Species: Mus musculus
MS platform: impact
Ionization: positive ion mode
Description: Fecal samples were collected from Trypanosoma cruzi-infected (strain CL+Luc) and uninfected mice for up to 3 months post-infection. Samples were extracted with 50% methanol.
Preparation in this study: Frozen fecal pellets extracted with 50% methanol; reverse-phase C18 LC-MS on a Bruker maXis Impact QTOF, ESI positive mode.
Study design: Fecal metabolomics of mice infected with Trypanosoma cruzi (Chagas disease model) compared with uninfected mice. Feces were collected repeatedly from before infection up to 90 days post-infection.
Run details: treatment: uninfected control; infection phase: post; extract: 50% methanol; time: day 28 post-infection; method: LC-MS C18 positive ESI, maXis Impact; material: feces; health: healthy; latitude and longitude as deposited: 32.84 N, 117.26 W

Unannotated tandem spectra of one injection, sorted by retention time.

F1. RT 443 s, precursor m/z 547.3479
strong (>30%): 547.3484
medium (5-30%): 184.0782
weak (<5%): 99.0840 104.1103 117.0974 131.0723 375.1996 433.2378 487.2780 491.2789 505.3229 511.3358 511.8379 518.3448 518.8539 519.3467 523.3274 545.3495

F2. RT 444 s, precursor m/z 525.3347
strong (>30%): 184.0777 525.3354
medium (5-30%): 104.1122 506.3602
weak (<5%): 86.1023 117.0945 125.0040 341.3085 496.3314

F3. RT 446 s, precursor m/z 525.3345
strong (>30%): 184.0775 525.3358
medium (5-30%): 104.1128 496.3333
weak (<5%): 125.0055 185.0800 341.3068 389.2167 506.3613

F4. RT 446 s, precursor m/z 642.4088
strong (>30%): 642.4080
medium (5-30%): 131.0753 165.0958 469.3660 470.3690 606.4010 606.8994 607.3968
weak (<5%): 103.0819 199.0271 201.1003 259.1457 343.2261 346.2770 465.3723 607.9047 627.3926 639.3989

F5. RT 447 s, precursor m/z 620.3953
strong (>30%): 620.3949
medium (5-30%): 131.0750 584.3866 584.8875 585.3822
weak (<5%): 117.0942 132.0774 165.0956 175.1397 189.1136 230.1225 353.2059 371.2194 415.9735 540.0067 585.8899 617.4047

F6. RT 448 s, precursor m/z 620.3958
strong (>30%): 620.3951
medium (5-30%): 131.0750 353.2048 371.2142 584.3835 584.8877 585.3860
weak (<5%): 103.0798 165.0971 175.1384 230.1187 233.1814 259.1430 335.1892 354.2044 393.9718 540.0004 558.0245

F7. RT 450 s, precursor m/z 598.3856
strong (>30%): 598.3829
medium (5-30%): 131.0741 562.3715 562.8755
weak (<5%): 103.0435 103.0778 117.0958 175.1338 253.2270 279.2404 462.2742 563.3782 563.8786 596.3911

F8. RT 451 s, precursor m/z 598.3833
strong (>30%): 598.3818
medium (5-30%): 562.3694
weak (<5%): 81.0377 99.0852 103.0457 117.0967 131.0758 175.1360 233.1794 279.2393 313.1982 477.2635 535.3125 545.3778 562.8686 563.3772 569.3836 569.8913

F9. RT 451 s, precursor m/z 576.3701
strong (>30%): 576.3699
medium (5-30%): 131.0728 540.3596 540.8593
weak (<5%): 103.0810 117.0918 175.1374 230.1288 259.1436 375.2000 505.3387 541.3599 541.8654 547.3685 549.3239 573.3329

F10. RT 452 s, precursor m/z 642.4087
strong (>30%): 642.4089
medium (5-30%): 117.0947 165.0956 469.3694 606.3987
weak (<5%): 99.0878 103.0456 131.0753 158.0779 175.1373 233.1781 371.2429 389.2518 465.3687 470.3760 507.2798 613.4012 614.4062

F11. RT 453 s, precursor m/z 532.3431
strong (>30%): 496.3327 532.3430
medium (5-30%): 131.0748 496.8357 497.3355
weak (<5%): 117.0960 230.1233 447.2915

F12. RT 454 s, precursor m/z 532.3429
strong (>30%): 496.3341 532.3430
medium (5-30%): 131.0754 496.8346 497.3363
weak (<5%): 230.1208 497.8419

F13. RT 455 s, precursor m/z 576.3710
strong (>30%): 576.3696
weak (<5%): 103.0446 117.0955 131.0752 175.1378 233.1766 235.2090 276.0697 331.2125 375.2038 433.2438 491.2846 540.3632 540.8654 547.3727 547.8725 549.3309 573.3629

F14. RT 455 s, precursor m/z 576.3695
strong (>30%): 576.3685
weak (<5%): 99.0861 103.0438 108.0928 117.0972 161.0847 175.1397 255.1614 276.0681 313.2004 317.1613 375.1971 433.2416 491.2845 540.3555 547.3708 547.8688 549.3259

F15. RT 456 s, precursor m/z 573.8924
strong (>30%): 103.0455 115.0806 117.0964 131.0730 175.1400 276.0688 313.2795 317.1594 371.2437 375.1997 433.2420 491.2902 540.3604 540.8511 547.3771 547.8657 572.3490

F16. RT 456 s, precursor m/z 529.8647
strong (>30%): 496.3314
medium (5-30%): 131.0744 230.1195 496.8322 497.3350

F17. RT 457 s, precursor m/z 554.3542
strong (>30%): 554.3571
medium (5-30%): 145.0910 313.2774
weak (<5%): 87.0490 99.0856 117.0968 131.0747 175.1354 289.1284 389.2525 518.3366 518.8450 525.3561 525.8561

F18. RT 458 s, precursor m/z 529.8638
strong (>30%): 496.3317 496.8330
medium (5-30%): 117.0964 131.0750 497.3331

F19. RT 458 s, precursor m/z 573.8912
strong (>30%): 117.0956 131.0732 133.0911 175.1359 226.0879 233.1796 313.2728 433.2431 513.6862 540.3647 547.3784 548.3674 570.3736 571.3549

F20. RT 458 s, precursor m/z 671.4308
strong (>30%): 671.4312
medium (5-30%): 131.0748 635.4156 635.9186 636.4252
weak (<5%): 103.0800 117.0963 175.1393 189.1173 193.1193 635.8659 636.9211 669.4368

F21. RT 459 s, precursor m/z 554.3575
strong (>30%): 554.3570
medium (5-30%): 525.3535
weak (<5%): 117.0604 117.0956 145.0894 157.1250 175.1366 233.1775 313.2792 314.2857 331.1770 389.2203 447.2609 505.3032 518.3478 518.8375 525.8552 526.3630

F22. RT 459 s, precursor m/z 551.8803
strong (>30%): 117.0979 175.1359 313.2776 331.1733 389.2173 447.2596 525.3573 525.8536
medium (5-30%): 131.0765 145.0946 233.1762 331.2101 371.2395 389.2594 516.3486

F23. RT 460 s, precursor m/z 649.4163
strong (>30%): 649.4153
medium (5-30%): 131.0751 613.4044 613.9078 647.4550
weak (<5%): 103.0819 189.1125 247.1579 614.4117 614.9055 646.3635

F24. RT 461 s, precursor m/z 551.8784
strong (>30%): 117.0967 131.0742 145.0901 175.1388 313.2789 331.2150 389.2166 447.2626 505.2995 525.3441 525.8524 526.3559
medium (5-30%): 505.3402

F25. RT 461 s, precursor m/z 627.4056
strong (>30%): 627.4040
medium (5-30%): 131.0743 591.3906 591.8965 592.3959
weak (<5%): 103.0804 117.0972 175.1366 193.1156

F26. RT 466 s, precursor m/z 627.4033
strong (>30%): 627.4020
weak (<5%): 103.0416 117.0966 131.0763 175.1376 186.1283 233.1801 303.1442 317.1821 361.1856 389.2555 419.2232 477.2686 535.3120 591.3894 593.3580 598.3995 598.9056

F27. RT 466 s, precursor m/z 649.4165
strong (>30%): 649.4152
medium (5-30%): 471.3834
weak (<5%): 115.0808 117.0974 131.0765 157.1109 175.1355 233.1765 331.2166 347.1687 389.2456 405.2112 472.3925 579.3376 613.4104 620.4179 620.9146 647.4249

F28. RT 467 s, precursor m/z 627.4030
strong (>30%): 627.4028
weak (<5%): 99.0865 103.0445 117.0961 147.0685 157.1268 175.1376 313.1961 361.1857 389.2513 419.2260 477.2650 535.3070 591.8978 593.3536 594.3594 598.4033 598.9080

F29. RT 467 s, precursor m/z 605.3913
strong (>30%): 605.3898
medium (5-30%): 165.0951
weak (<5%): 103.0443 117.0960 131.0750 157.1076 175.1361 233.1795 265.0468 313.1999 371.2456 375.2024 433.2414 459.2466 491.2865 549.3207 576.3831 603.3367

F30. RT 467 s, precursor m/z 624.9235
strong (>30%): 622.0280
medium (5-30%): 99.0855 103.0450 108.0919 117.0953 157.1076 175.1365 313.2074 361.1923 419.2216 477.2684 535.3125 540.0027 598.3979 598.9052 621.4167 621.9109 623.0303

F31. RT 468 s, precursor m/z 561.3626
strong (>30%): 525.3521 561.3633
medium (5-30%): 131.0762 525.8577 526.3560
weak (<5%): 103.0805 117.0962 145.0899 175.1364 201.1035 327.1818 403.2281 447.2928 501.2924 519.3158 526.8573 558.3506 559.3795

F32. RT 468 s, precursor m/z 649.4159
strong (>30%): 649.4155
medium (5-30%): 471.3791
weak (<5%): 87.0495 115.0798 117.0961 131.0745 157.1280 175.1358 255.1582 353.2102 389.2489 405.2072 472.3845 591.7247 613.3947 620.4057 637.3810 647.4387

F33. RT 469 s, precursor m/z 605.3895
strong (>30%): 605.3901
medium (5-30%): 165.0954
weak (<5%): 103.0442 117.0951 157.1093 175.1386 233.1777 265.0475 317.1659 339.2897 375.1973 389.2532 433.2401 491.2849 547.3690 549.3223 576.3825 603.4235

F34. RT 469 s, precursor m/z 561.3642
strong (>30%): 525.3513 561.3643
medium (5-30%): 131.0751 525.8541 526.3539 558.3579
weak (<5%): 117.0921 175.1379 327.1809 389.2438 447.2943 519.3126 526.8571 558.0267 558.6836 559.0167 559.3652 559.4005

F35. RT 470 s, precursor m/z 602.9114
strong (>30%): 99.0861 103.0454 115.0795 117.0947 118.0994 165.0961 175.1355 313.2023 317.1557 375.2023 389.2537 433.2438 471.3398 491.2868 549.3190 576.3920 576.8929 599.4086

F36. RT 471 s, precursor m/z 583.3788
strong (>30%): 583.3768
weak (<5%): 115.0793 117.0967 145.0900 157.1260 175.1357 331.2007 339.2920 340.2943 389.2473 447.2624 505.3121 547.3384 547.3686 554.3749 554.8726 555.3773 563.3400

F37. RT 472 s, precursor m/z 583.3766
strong (>30%): 583.3766
medium (5-30%): 554.3699
weak (<5%): 87.0513 117.0587 117.0957 145.0903 175.1361 313.1989 331.1750 331.2134 339.2927 389.2169 447.2630 505.3017 554.8746 555.3783 563.3380 581.3513

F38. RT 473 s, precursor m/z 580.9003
strong (>30%): 117.0970 145.0883 175.1344 331.1753 331.2129 339.2918 389.2137 389.2519 447.2499 505.3021 554.3730 554.8791 563.3442
medium (5-30%): 131.0758 157.1238 233.1767 371.2455 577.3866

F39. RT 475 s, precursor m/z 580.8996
strong (>30%): 117.0592 117.0969 145.0901 175.1351 233.1835 313.1955 339.2931 389.2184 389.2557 447.2575 505.2953 545.3579 554.3780 554.8851
medium (5-30%): 87.0501 131.0751 331.2053 563.3370

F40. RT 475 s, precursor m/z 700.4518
strong (>30%): 700.4512
medium (5-30%): 117.0965
weak (<5%): 99.0849 103.0430 175.1352 186.1276 233.1749 313.2018 331.2197 333.1533 389.2558 391.1945 447.2917 449.2320 565.3148 664.4363 671.4476 681.4053

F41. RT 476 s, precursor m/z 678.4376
strong (>30%): 678.4368
medium (5-30%): 117.0966 175.1388
weak (<5%): 87.0508 103.0432 131.0754 157.1079 186.1300 233.1806 313.2010 371.2424 389.2527 405.2112 579.3328 637.3791 642.4302 642.9218 649.4368

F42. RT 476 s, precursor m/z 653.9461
strong (>30%): 117.0954 131.0743 620.4135 627.4241
medium (5-30%): 87.0490 157.1108 331.2100 361.1867 389.2549 535.3134 596.0643 620.9283 627.9157 650.4281 650.9341 651.0894 651.3886 652.3976

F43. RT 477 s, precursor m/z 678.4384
strong (>30%): 678.4375
weak (<5%): 87.0509 103.0442 117.0958 157.1074 157.1261 175.1368 313.2013 331.2127 347.1696 389.2501 405.2109 463.2554 521.2984 637.3818 642.4214 649.4370 649.9319

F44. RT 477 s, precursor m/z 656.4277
strong (>30%): 656.4232
weak (<5%): 103.0456 115.0816 117.0958 175.1365 233.1752 331.2106 371.2424 389.2585 419.2324 478.2716 535.3113 593.3577 620.4158 627.4269 627.9181 651.3940 652.3978

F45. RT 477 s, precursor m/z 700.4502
strong (>30%): 700.4498
weak (<5%): 87.0525 89.0660 99.0870 103.0442 117.0947 157.1110 175.1368 331.2151 371.2420 389.2542 391.1942 447.2925 449.2354 623.3644 671.4510 681.4047 682.4116

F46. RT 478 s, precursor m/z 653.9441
strong (>30%): 103.0441 117.0959 175.1369 186.1282 389.2519 419.2290 593.3622 627.4203 651.4122
medium (5-30%): 81.0391 108.0928 115.0798 233.1775 477.2650 535.3093 620.4177 627.9199 650.4352

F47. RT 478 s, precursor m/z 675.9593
strong (>30%): 117.0964 157.1039 175.1373 347.1692 463.2559 649.9382 672.4498
medium (5-30%): 99.0857 103.0446 108.0931 131.0766 233.1791 313.2054 389.2570 521.2970 579.3315 637.3693 672.9643

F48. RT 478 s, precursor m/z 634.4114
strong (>30%): 634.4103
medium (5-30%): 117.0965
weak (<5%): 103.0438 108.0915 157.1074 157.1283 175.1377 186.1297 233.1777 337.2339 433.2483 491.2827 598.4043 598.9060 605.4101 607.3632 631.4084 631.4584

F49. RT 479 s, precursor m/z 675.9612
strong (>30%): 117.0962 175.1383 672.4536
medium (5-30%): 87.0479 103.0458 115.0798 131.0732 133.0922 157.1064 186.1279 233.1767 313.1993 347.1722 405.2112 649.4349 671.9429 672.9541 673.4672

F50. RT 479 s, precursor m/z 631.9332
strong (>30%): 87.0502 103.0438 108.0936 115.0801 117.0951 157.1282 175.1388 179.1003 233.1753 255.1601 313.2011 375.1977 433.2438 549.3163 605.4042 605.9110 607.3682 628.9198

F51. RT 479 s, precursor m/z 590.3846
strong (>30%): 554.3729 554.8759 590.3849
medium (5-30%): 555.3743
weak (<5%): 117.0975 131.0758 175.1388 189.1166 277.2180 385.2280 389.2484 461.2760 505.3337 519.3197 563.3744

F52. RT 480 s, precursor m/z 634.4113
strong (>30%): 634.4116
weak (<5%): 87.0485 103.0441 117.0960 175.1363 186.1264 233.1784 313.2035 375.2000 389.2544 433.2431 447.2933 491.2784 549.3236 605.4147 605.9094 607.3708 631.4061

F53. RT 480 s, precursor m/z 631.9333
strong (>30%): 103.0432 108.0906 117.0966 175.1377 375.2043 433.2444 491.2841 549.3209 605.4092 605.9092 607.3675
medium (5-30%): 87.0504 157.1072 157.1286 161.0846 313.2027 389.2513 629.4335

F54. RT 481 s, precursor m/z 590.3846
strong (>30%): 554.3757 590.3829
medium (5-30%): 131.0757 554.8748 555.3760
weak (<5%): 85.0713 107.0898 117.0997 157.1066 175.1396 233.1773 313.1974 389.2585 447.2941 505.3369 532.6751 533.0149 577.3581

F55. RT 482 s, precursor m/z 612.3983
strong (>30%): 612.3997
medium (5-30%): 117.0969 279.2347
weak (<5%): 99.0862 115.0782 175.1405 186.1258 233.1791 261.2265 277.2214 389.2194 447.2562 552.0328 552.3657 576.3868 583.3925 583.9062 610.4111

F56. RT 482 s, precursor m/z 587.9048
strong (>30%): 131.0760 554.3740 554.8749
medium (5-30%): 117.0955 125.0989 233.1800 343.1953 389.2592 411.3642 447.2932 533.0238 555.3770 562.6972 563.0379 563.3676

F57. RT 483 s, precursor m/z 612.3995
strong (>30%): 612.3994
weak (<5%): 99.0866 117.0607 117.0957 175.1356 197.1205 233.1780 279.2382 331.2058 389.2152 389.2562 429.2832 447.2619 505.3021 563.3370 583.3973 583.8935 584.3926

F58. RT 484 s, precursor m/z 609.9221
strong (>30%): 117.0977 175.1023 175.1366 279.2320 389.2133 389.2473 447.2534 505.2946 583.3934 606.4211
medium (5-30%): 115.0785 313.2026 331.1734 447.2942 448.2584 563.3568 583.9001 603.4189

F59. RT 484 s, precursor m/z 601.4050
strong (>30%): 319.1965 337.2071
medium (5-30%): 117.0597 117.0971 157.1295 175.1363 313.2044 320.1985 325.2141 338.2085 355.2171 389.2210 447.2571 505.3011 563.3481 597.8800 598.3791 599.3972

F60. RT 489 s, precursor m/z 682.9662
strong (>30%): 117.0952 157.1096 175.1378 186.1284 233.1800 361.1873 419.2239 535.3105 651.3965
medium (5-30%): 103.0430 108.0911 115.0794 371.2479 389.2556 447.2953 593.3505 656.4380 679.4599

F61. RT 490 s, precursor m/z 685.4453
strong (>30%): 685.4454
medium (5-30%): 117.0956
weak (<5%): 103.0436 157.1064 175.1369 186.1259 233.1790 331.2123 361.1850 389.2527 419.2293 447.2950 477.2693 535.3090 593.3572 594.3588 651.3936 683.4810

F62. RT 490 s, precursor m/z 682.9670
strong (>30%): 103.0448 117.0955 157.1091 175.1370 186.1286 477.2657 535.3127 593.3513
medium (5-30%): 157.1248 233.1796 313.2027 361.1870 389.2553 419.2203 447.3014 651.3948 656.4486 679.4530

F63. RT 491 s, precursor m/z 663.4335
strong (>30%): 663.4314
medium (5-30%): 117.0948
weak (<5%): 99.0852 103.0433 157.1091 157.1280 175.1374 233.1770 313.2018 375.2045 389.2494 433.2429 447.2933 491.2849 549.3260 607.3666 634.4366 661.4642

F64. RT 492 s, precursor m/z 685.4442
strong (>30%): 685.4446
medium (5-30%): 117.0962
weak (<5%): 103.0428 157.1079 175.1359 186.1289 205.1100 233.1762 313.2007 361.1865 389.2516 419.2296 447.2942 477.2674 535.3041 593.3511 651.3992 656.4407

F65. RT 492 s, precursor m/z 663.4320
strong (>30%): 663.4321
weak (<5%): 103.0446 117.0963 157.1096 175.1375 186.1286 233.1776 313.2023 371.2441 375.2034 389.2523 433.2412 491.2880 549.3251 607.3621 634.4266 634.9326 661.4405

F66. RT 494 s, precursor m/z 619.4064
strong (>30%): 583.3934 619.4044
medium (5-30%): 117.0952 131.0754 175.1374 279.2384 307.2314 337.2350 505.3351 540.0045 583.8929 584.3965
weak (<5%): 157.1259 327.1808 403.2299 584.9042 616.0598 616.4548

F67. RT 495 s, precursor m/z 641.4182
strong (>30%): 641.4175
weak (<5%): 99.0854 117.0600 117.0954 131.0741 175.1371 233.1796 331.1758 331.2094 389.2120 447.2565 447.2931 505.3295 581.7197 603.4117 612.4272 612.9254 613.4158

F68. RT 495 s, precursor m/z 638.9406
strong (>30%): 99.0870 115.0803 117.0602 117.0964 157.1087 175.1362 233.1809 389.2133 389.2541 447.2668 447.2992 448.2597 505.3057 563.3402 581.3890 582.0599 612.4218 612.9183

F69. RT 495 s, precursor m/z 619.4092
strong (>30%): 583.3954 583.8949 619.4049
medium (5-30%): 99.0817 117.0965 131.0761 175.1361 337.2409 540.0077 584.4008 597.0522 616.4219

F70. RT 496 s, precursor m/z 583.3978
strong (>30%): 583.3937
medium (5-30%): 99.0855 117.0945 175.1393 233.1815 313.1953 331.2106 371.2420 389.2550 397.2318 443.2559 447.2821 505.3394 539.3067 571.3523 580.0336 580.3753 581.3428

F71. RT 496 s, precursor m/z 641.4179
strong (>30%): 641.4190
weak (<5%): 117.0958 157.1062 157.1255 175.1012 175.1380 233.1779 331.1761 389.2175 389.2546 390.2554 447.2701 505.2974 563.3486 612.4155 612.9144 613.4216 621.3873

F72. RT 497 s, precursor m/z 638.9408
strong (>30%): 99.0864 117.0962 175.1382 389.2158 389.2481 447.2571 505.2971 612.4137 612.9160 621.3809 635.4303
medium (5-30%): 117.0608 233.1780 563.3605 613.4264 635.7473 635.9335 636.0690

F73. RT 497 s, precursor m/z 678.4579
strong (>30%): 678.4530
medium (5-30%): 103.0793 117.0958 131.0746 133.0903 175.1355 233.1768 463.2979 620.0812 620.4116 620.7516 641.4235 641.9161 674.7657 675.0986 675.4280 675.7762 676.4401

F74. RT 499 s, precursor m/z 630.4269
strong (>30%): 117.0594 117.0975 133.0904 175.1020 175.1364 186.1281 233.1827 313.2003 389.2129 447.2570 505.3014 506.3043 563.3463 621.3967 627.4088
medium (5-30%): 390.2248 405.2472 628.3948
